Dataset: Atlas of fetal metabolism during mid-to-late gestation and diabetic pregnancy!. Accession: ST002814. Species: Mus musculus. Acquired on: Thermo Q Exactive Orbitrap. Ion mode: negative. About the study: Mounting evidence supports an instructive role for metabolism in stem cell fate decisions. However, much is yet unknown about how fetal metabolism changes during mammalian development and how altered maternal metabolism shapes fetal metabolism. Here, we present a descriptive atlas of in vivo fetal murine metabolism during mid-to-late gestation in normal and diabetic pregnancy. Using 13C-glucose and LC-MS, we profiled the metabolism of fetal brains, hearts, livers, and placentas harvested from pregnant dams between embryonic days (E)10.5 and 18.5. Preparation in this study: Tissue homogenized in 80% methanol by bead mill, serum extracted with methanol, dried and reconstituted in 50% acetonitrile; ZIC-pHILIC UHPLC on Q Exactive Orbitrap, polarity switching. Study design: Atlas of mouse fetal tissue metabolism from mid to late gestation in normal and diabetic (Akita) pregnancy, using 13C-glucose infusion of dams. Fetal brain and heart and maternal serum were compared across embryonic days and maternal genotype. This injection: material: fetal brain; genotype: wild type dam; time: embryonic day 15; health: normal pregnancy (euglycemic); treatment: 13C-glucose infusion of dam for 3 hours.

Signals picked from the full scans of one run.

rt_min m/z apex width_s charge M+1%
9.43 284.025 6.5e4 19 - -
9.43 403.984 5.3e4 13 - -
9.43 315.949 4.5e4 13 - -
9.43 284.527 4.2e4 13 - -
9.43 491.044 4.1e4 13 - -
9.43 206.982 3.8e4 35 - -
9.43 124.020 2.8e4 19 - -
9.49 425.078 7.3e4 16 - -
9.49 135.070 5.8e4 38 - -
9.49 97.491 4.6e4 19 - -
9.49 182.995 4.6e4 69 - -
9.49 149.985 4.4e4 16 - -
9.49 182.899 4.1e4 28 - -
9.49 182.946 3.6e4 45 - -
9.49 665.211 3.5e4 29 - -
9.49 701.939 3.5e4 13 - -
9.49 217.972 3.3e4 13 - -
9.49 134.988 3.3e4 25 - -
9.54 196.022 8.3e4 16 - -
9.54 371.944 8.1e4 22 - -
9.54 449.031 6.7e4 19 - -
9.54 536.066 6.6e4 19 - -
9.54 196.990 6.5e4 22 - -
9.54 723.909 6.4e4 25 - -
9.54 106.979 5.2e4 22 - -
9.54 338.987 4.9e4 35 - -
9.54 195.998 4.9e4 22 - -
9.54 176.018 4.4e4 19 - -
9.54 388.017 4.1e4 16 - -
9.54 353.934 4.0e4 22 - -
9.54 438.009 4.0e4 13 - -
9.54 196.002 3.3e4 16 - -
9.54 184.951 3.0e4 61 - -
9.54 310.987 2.8e4 38 - -
9.54 151.980 2.2e4 13 - -
9.59 252.489 2.3e5 22 - -
9.59 134.045 1.8e5 38 - -
9.59 625.932 1.7e5 25 1 30
9.59 511.001 1.5e5 19 1 23
9.59 372.033 1.3e5 16 - -
9.59 500.969 1.3e5 22 - -
9.59 545.965 1.1e5 22 1 24
9.59 195.962 1.0e5 19 - -
9.59 284.977 9.9e4 25 2 26
9.59 570.960 9.7e4 22 1 31
9.59 158.923 8.7e4 22 - -
9.59 373.037 7.6e4 16 - -
9.59 323.027 6.8e4 19 - -
9.59 528.457 5.6e4 19 - -
9.59 465.473 5.2e4 13 - -
9.59 134.959 4.6e4 44 - -
9.59 374.040 4.4e4 13 - -
9.59 346.054 4.2e4 28 - -
9.59 178.902 4.1e4 51 - -
9.59 369.955 3.7e4 22 - -
9.59 429.029 3.6e4 22 - -
9.59 180.520 3.6e4 13 - -
9.59 264.979 3.6e4 19 - -
9.59 271.463 3.4e4 16 - -
9.59 532.972 3.2e4 22 - -
9.59 781.453 3.0e4 16 - -
9.59 152.034 2.6e4 51 - -
9.59 159.065 2.5e4 530 - -
9.59 451.988 2.4e4 13 - -
9.59 158.918 2.4e4 13 - -
9.59 265.982 1.9e4 19 - -
9.59 136.948 1.7e4 32 - -
9.59 130.040 1.6e4 88 - -
9.64 175.034 1.9e5 16 - -
9.64 543.931 1.3e5 25 - -
9.64 456.019 1.2e5 19 - -
9.64 132.028 1.1e5 19 - -
9.64 276.979 1.0e5 19 2 24
9.64 176.038 9.2e4 19 - -
9.64 530.962 9.0e4 19 1 51
9.64 408.010 7.3e4 22 - -
9.64 565.958 7.2e4 22 2 59
9.64 135.034 6.1e4 25 - -
9.64 135.024 6.1e4 16 - -
9.64 576.946 5.9e4 22 2 44
9.64 135.023 5.8e4 25 - -
9.64 177.041 5.3e4 19 - -
9.64 200.992 4.9e4 16 - -
9.64 748.051 4.5e4 16 - -
9.64 770.466 3.8e4 13 - -
9.64 182.979 3.8e4 41 - -
9.64 252.991 3.3e4 19 - -
9.64 126.497 3.2e4 19 - -
9.64 264.974 2.7e4 13 - -
9.64 265.480 2.6e4 12 - -
9.64 717.072 2.0e4 22 - -
9.64 139.005 1.7e4 61 - -
9.70 356.997 1.9e5 16 1 21
9.70 318.999 1.0e5 16 - -
9.70 467.042 1.0e5 16 1 25
9.70 549.935 8.1e4 32 1 28
9.70 317.097 6.3e4 16 - -
9.70 766.014 5.5e4 19 - -
9.70 480.969 5.4e4 16 - -
9.70 264.038 4.7e4 19 - -
9.70 230.995 3.7e4 12 - -
9.70 583.962 3.7e4 22 - -
9.70 424.975 3.4e4 19 - -
9.70 535.946 3.4e4 19 2 52
9.70 392.901 3.1e4 25 - -
9.70 295.022 2.7e4 25 - -
9.70 587.934 2.7e4 16 - -
9.70 308.976 2.6e4 16 - -
9.70 770.025 2.4e4 16 - -
9.70 363.018 2.4e4 19 - -
9.70 460.178 2.2e4 16 - -
9.75 742.065 9.8e4 19 1 27
9.75 313.033 6.8e4 25 - -
9.75 339.034 5.5e4 32 - -
9.75 373.098 4.8e4 16 - -
9.75 647.912 4.0e4 35 - -
9.75 275.087 2.9e4 13 - -
9.75 388.963 2.8e4 35 - -
9.75 260.123 2.5e4 16 - -
9.75 584.935 2.1e4 16 - -
9.75 143.011 1.6e4 228 - -
9.75 158.080 1.3e4 16 - -
9.80 407.051 8.9e4 16 - -
9.80 274.139 6.6e4 19 - -
9.80 393.006 6.3e4 22 - -
9.80 262.961 2.8e4 22 - -
9.80 302.146 2.5e4 16 - -
9.80 565.913 1.6e4 22 - -
9.85 563.110 1.9e5 16 1 34
9.85 118.997 4.9e4 45 - -
9.85 618.106 4.3e4 13 - -
9.85 566.120 2.7e4 13 - -
9.85 349.052 2.6e4 25 - -
9.85 149.007 2.4e4 19 - -
9.85 243.062 2.0e4 22 - -
9.90 492.083 1.5e5 16 - -
9.90 443.014 1.4e5 19 - -
9.90 423.040 1.1e5 16 - -
9.90 187.994 8.9e4 29 - -
9.90 303.096 7.1e4 16 - -
9.90 545.147 5.1e4 13 - -
9.90 810.076 5.1e4 13 - -
9.90 479.035 5.0e4 13 - -
9.90 475.084 4.6e4 16 - -
9.90 415.518 4.5e4 13 - -
9.90 832.052 4.4e4 13 - -
9.90 200.055 4.4e4 16 - -
9.90 121.518 4.2e4 16 - -
9.90 130.533 3.9e4 13 - -
9.90 444.100 3.5e4 16 - -
9.90 244.045 3.0e4 16 - -
9.90 263.040 3.0e4 32 - -
9.90 443.095 2.9e4 16 - -
9.90 620.122 2.9e4 13 - -
9.90 307.095 2.8e4 16 - -
9.90 156.028 2.4e4 13 - -
9.90 156.065 2.0e4 174 - -
9.90 282.961 1.8e4 16 - -
9.96 516.084 1.1e5 16 - -
9.96 495.108 9.0e4 19 - -
9.96 182.987 8.9e4 19 - -
9.96 513.119 5.8e4 19 - -
9.96 347.045 5.6e4 13 - -
9.96 288.082 5.0e4 22 - -
9.96 94.991 4.5e4 44 - -
9.96 129.041 3.7e4 16 - -
9.96 75.771 3.0e4 19 - -
9.96 158.942 2.9e4 19 - -
9.96 331.070 2.0e4 29 - -
9.96 322.042 1.8e4 16 - -
9.96 94.969 1.8e4 44 - -
9.96 505.074 1.7e4 13 - -
9.96 269.247 1.3e4 39 - -
10.01 330.021 2.0e5 19 - -
10.01 182.937 1.0e5 85 - -
10.01 168.979 8.3e4 19 - -
10.01 338.064 7.7e4 16 - -
10.01 303.140 7.7e4 22 - -
10.01 303.028 6.6e4 22 - -
10.01 195.006 2.9e4 13 - -
10.01 155.044 1.9e4 19 - -
10.01 80.010 1.5e4 13 - -
10.01 281.266 1.3e4 58 - -
10.01 199.096 1.3e4 19 - -
10.01 172.023 1.2e4 19 - -
10.07 211.995 2.2e5 19 - -
10.07 915.232 4.0e4 13 - -
10.07 184.060 2.6e4 58 - -
10.07 618.536 2.4e4 19 - -
10.07 203.972 2.0e4 16 - -
10.07 656.108 1.8e4 19 - -
10.07 122.023 1.4e4 491 - -
10.07 72.968 1.4e4 26 - -
10.07 221.181 1.1e4 19 - -
10.12 298.022 1.2e5 36 - -
10.12 271.056 1.1e5 16 - -
10.12 333.027 8.2e4 16 2 31
10.12 569.549 7.9e4 23 2 63
10.12 380.013 7.4e4 26 1 14
10.12 649.095 7.1e4 23 1 35
10.12 306.572 6.4e4 16 - -
10.12 822.229 4.9e4 19 - -
10.12 611.074 4.1e4 13 - -
10.12 203.042 3.8e4 16 - -
10.12 639.101 3.5e4 13 - -
10.12 304.060 3.4e4 23 - -
10.12 630.116 2.9e4 16 2 78
10.12 70.348 2.2e4 13 - -
10.12 185.080 2.0e4 551 - -
10.12 747.068 2.0e4 23 - -
10.12 641.104 2.0e4 13 - -
10.12 113.034 1.6e4 108 - -
10.12 127.013 1.4e4 491 - -
10.17 165.039 2.1e5 29 1 6
10.17 917.216 1.0e5 13 2 106
10.17 928.207 6.3e4 13 2 73
10.17 318.092 6.2e4 19 - -
10.17 966.203 5.1e4 16 2 76
10.17 152.787 4.7e4 19 - -
10.17 393.077 4.4e4 16 - -
10.17 334.024 4.2e4 13 - -
10.17 977.195 3.4e4 16 2 97
10.17 622.125 3.0e4 16 - -
10.17 152.533 3.0e4 16 - -
10.17 184.951 2.9e4 89 - -
10.17 140.070 2.8e4 64 - -
10.17 623.123 2.7e4 13 - -
10.17 640.101 2.6e4 13 - -
10.17 272.087 2.5e4 13 - -
10.17 200.985 2.3e4 33 - -
10.17 853.206 2.1e4 13 - -
10.17 320.060 2.0e4 13 - -
10.17 230.985 1.7e4 98 - -
10.17 968.204 1.6e4 13 - -
10.17 752.159 1.3e4 13 - -
10.23 588.072 2.0e5 19 1 19
10.23 353.003 1.9e5 16 - -
10.23 356.385 1.3e5 16 3 34
10.23 744.080 1.2e5 16 1 30
10.23 371.536 1.0e5 19 2 24
10.23 254.980 9.7e4 23 - -
10.23 655.106 7.7e4 23 - -
10.23 554.119 6.2e4 13 1 39
10.23 94.991 5.9e4 33 - -
10.23 184.966 5.1e4 61 - -
10.23 275.087 4.2e4 13 - -
10.23 175.997 4.0e4 16 - -
10.23 293.533 3.1e4 19 - -
10.23 205.034 3.0e4 26 - -
10.23 281.014 2.7e4 16 - -
10.23 132.993 2.7e4 13 - -
10.28 204.997 2.1e5 29 1 7
10.28 210.971 1.9e5 19 - -
10.28 610.110 1.9e5 16 - -
10.28 288.948 1.4e5 20 - -
10.28 731.098 1.3e5 29 1 27
10.28 262.952 8.1e4 16 - -
10.28 714.240 5.9e4 16 1 35
10.28 209.974 5.2e4 19 - -
10.28 267.037 4.8e4 19 - -
10.28 304.077 4.6e4 13 - -
10.28 304.551 4.4e4 23 - -
10.28 270.938 4.3e4 16 - -
10.28 351.055 4.2e4 16 - -
10.28 753.077 3.0e4 26 - -
10.28 254.033 2.8e4 42 - -
10.28 88.996 2.7e4 13 - -
10.28 248.022 2.7e4 29 - -
10.28 556.126 2.4e4 13 - -
10.28 105.934 2.3e4 59 - -
10.28 671.116 2.1e4 13 - -
10.28 682.107 2.0e4 13 2 85
10.28 223.008 1.2e4 16 - -
10.34 365.034 1.2e5 17 1 17
10.34 300.038 1.0e5 13 - -
10.34 194.904 1.0e5 16 - -
10.34 201.134 8.3e4 23 - -
10.34 186.963 6.6e4 23 - -
10.34 229.045 3.9e4 23 - -
10.34 287.952 3.6e4 19 - -
10.34 366.925 2.7e4 13 - -
10.34 228.920 2.6e4 13 - -
10.34 228.050 2.5e4 13 - -
10.34 116.981 2.4e4 33 - -
10.34 465.979 2.3e4 26 - -
10.34 812.212 2.0e4 13 - -
10.34 312.006 1.9e4 33 - -
10.34 99.007 1.4e4 23 - -
10.34 274.056 1.3e4 17 - -
10.34 546.072 1.3e4 16 - -
10.39 166.973 1.9e5 17 1 14
10.39 247.056 1.7e5 20 1 10
10.39 246.060 1.4e5 17 - -
10.39 401.048 1.1e5 17 - -
10.39 395.086 8.8e4 23 - -
10.39 313.002 7.1e4 43 - -
10.39 359.038 5.4e4 10 - -
10.39 169.984 4.1e4 13 - -
10.39 184.933 3.3e4 85 - -
10.39 244.951 3.2e4 13 - -
10.39 390.979 2.8e4 20 - -
10.39 208.936 2.7e4 13 - -
10.39 364.026 2.6e4 17 - -
10.39 96.954 2.0e4 13 - -
10.39 96.945 1.6e4 13 - -
10.39 404.041 1.3e4 13 - -
10.44 252.913 2.1e5 13 - -
10.44 344.027 1.5e5 13 - -
10.44 348.901 9.0e4 17 - -
10.44 216.917 9.0e4 17 - -
10.44 308.046 8.7e4 17 - -
10.44 282.952 8.6e4 17 - -
10.44 158.933 7.2e4 17 - -
10.44 306.996 5.8e4 17 - -
10.44 254.902 5.7e4 17 - -
10.44 97.958 5.5e4 17 - -
10.44 194.897 5.3e4 13 - -
10.44 183.028 4.8e4 26 - -
10.44 232.882 4.6e4 17 - -
10.44 271.923 4.4e4 13 - -
10.44 272.921 4.3e4 13 - -
10.44 330.890 3.3e4 13 - -
10.44 152.916 3.0e4 17 - -
10.44 254.911 2.8e4 27 - -
10.44 136.938 2.6e4 17 - -
10.44 339.025 2.6e4 20 - -
10.44 253.913 2.4e4 13 - -
10.44 136.951 2.2e4 17 - -
10.44 134.914 2.1e4 17 - -
10.44 296.920 1.9e4 13 - -
10.44 192.908 1.5e4 13 - -
10.44 123.900 1.3e4 79 - -
10.50 196.930 9.2e4 13 - -
10.50 195.925 8.4e4 13 - -
10.50 272.913 6.3e4 17 - -
10.50 254.990 4.8e4 24 - -
10.50 352.957 3.3e4 13 - -
10.50 238.890 3.1e4 13 - -
10.50 238.899 3.1e4 17 - -
10.50 224.904 1.9e4 17 - -
10.50 180.941 1.8e4 13 - -
10.50 185.026 1.5e4 57 - -
10.56 288.986 2.2e5 21 - -
10.56 336.014 5.0e4 17 - -
10.56 275.016 3.8e4 24 - -
10.56 539.981 2.7e4 14 - -
10.61 402.993 2.2e5 24 1 15
10.61 78.957 1.8e5 14 - -
10.61 290.992 8.1e4 17 - -
10.61 289.989 7.5e4 17 - -
10.61 252.959 5.8e4 24 - -
10.61 344.975 4.8e4 14 - -
10.61 602.905 4.7e4 20 - -
10.61 522.938 3.8e4 27 - -
10.61 158.923 3.0e4 24 - -
10.61 507.937 3.0e4 24 1 48
10.61 220.503 2.7e4 20 - -
10.61 586.058 2.7e4 17 - -
10.61 473.471 2.2e4 14 - -
10.61 362.049 2.2e4 24 - -
10.61 463.982 2.1e4 24 - -
10.61 180.520 2.0e4 24 - -
10.61 99.007 1.3e4 21 - -
10.68 130.021 2.2e5 20 - -
10.68 176.018 2.0e5 20 - -
10.68 131.024 1.2e5 20 - -
10.68 485.968 1.1e5 24 - -
10.68 191.007 9.0e4 20 1 20
10.68 177.021 7.5e4 20 - -
10.68 493.943 6.9e4 20 2 31
10.68 191.087 6.8e4 27 - -
10.68 486.972 6.4e4 20 - -
10.68 487.975 5.4e4 20 1 42
10.68 132.028 4.8e4 24 - -
10.68 520.904 4.7e4 24 - -
10.68 192.997 4.5e4 30 - -
10.68 290.966 4.1e4 17 - -
10.68 193.032 4.0e4 27 - -
10.68 240.975 3.9e4 20 - -
10.68 323.027 3.8e4 24 - -
10.68 192.029 3.8e4 37 - -
10.68 273.463 3.5e4 20 - -
10.68 265.466 3.4e4 31 - -
10.68 88.010 3.3e4 14 - -
10.68 624.886 2.6e4 24 - -
10.68 178.024 2.4e4 17 - -
10.68 542.886 2.2e4 20 - -
10.68 564.908 2.1e4 14 - -
10.68 560.935 2.0e4 14 - -
10.68 200.992 2.0e4 14 - -
10.68 392.901 1.7e4 24 - -
10.68 226.952 1.4e4 488 - -
10.73 113.014 1.7e5 27 - -
10.73 372.968 1.5e5 20 - -
10.73 296.998 1.3e5 24 1 33
10.73 182.990 1.0e5 173 - -
10.73 295.995 1.0e5 27 - -
10.73 526.907 7.5e4 27 1 26
10.73 293.996 6.7e4 27 1 28
10.73 374.975 6.6e4 24 1 38
